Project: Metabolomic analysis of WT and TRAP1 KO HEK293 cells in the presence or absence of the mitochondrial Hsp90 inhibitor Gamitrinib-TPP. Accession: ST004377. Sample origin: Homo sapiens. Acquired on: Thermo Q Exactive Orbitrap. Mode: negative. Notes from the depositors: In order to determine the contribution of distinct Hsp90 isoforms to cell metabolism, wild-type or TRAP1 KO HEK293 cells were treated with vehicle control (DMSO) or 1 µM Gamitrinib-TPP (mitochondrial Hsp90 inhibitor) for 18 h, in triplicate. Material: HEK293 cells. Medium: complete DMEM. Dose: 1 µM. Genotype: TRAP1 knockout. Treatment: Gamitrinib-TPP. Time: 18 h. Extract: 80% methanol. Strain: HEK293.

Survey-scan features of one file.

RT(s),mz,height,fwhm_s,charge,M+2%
849,402.896,1.4e5,20,-,-
849,496.896,4.5e4,21,-,-
849,514.906,4.5e4,21,-,-
849,216.958,2.8e4,18,-,-
849,222.942,2.7e4,10,-,-
849,462.862,2.6e4,9,-,-
850,154.975,1.0e5,18,-,-
850,304.920,7.8e4,18,-,-
850,91.029,3.3e4,150,-,-
851,324.919,3.6e5,17,1,-
851,206.968,2.2e5,20,-,-
851,306.908,1.6e5,17,-,-
851,436.929,1.2e5,17,-,-
851,263.963,9.7e4,21,-,-
851,384.886,8.3e4,16,-,-
851,394.924,7.0e4,13,-,-
851,302.011,5.7e4,16,-,-
851,522.893,3.6e4,13,-,-
851,507.141,3.5e4,10,-,-
851,245.952,3.3e4,8,-,-
851,289.959,3.2e4,14,-,-
851,184.972,2.7e4,12,-,-
853,365.941,1.5e5,16,-,-
853,232.953,4.5e4,21,-,-
853,492.070,4.2e4,18,-,-
853,404.885,2.4e4,7,-,-
854,304.945,1.3e5,21,-,-
854,227.941,7.3e4,14,-,-
854,626.131,7.2e4,10,-,-
854,325.185,6.1e4,75,-,-
854,402.922,6.0e4,17,-,-
854,424.904,3.5e4,16,-,-
854,82.030,2.6e4,22,-,-
855,236.024,2.4e5,16,-,-
855,326.927,1.1e5,18,-,-
855,332.021,7.0e4,18,-,-
855,118.999,3.6e4,33,-,-
855,141.023,3.3e4,55,-,-
855,446.886,3.3e4,13,-,-
855,538.110,3.2e4,10,-,-
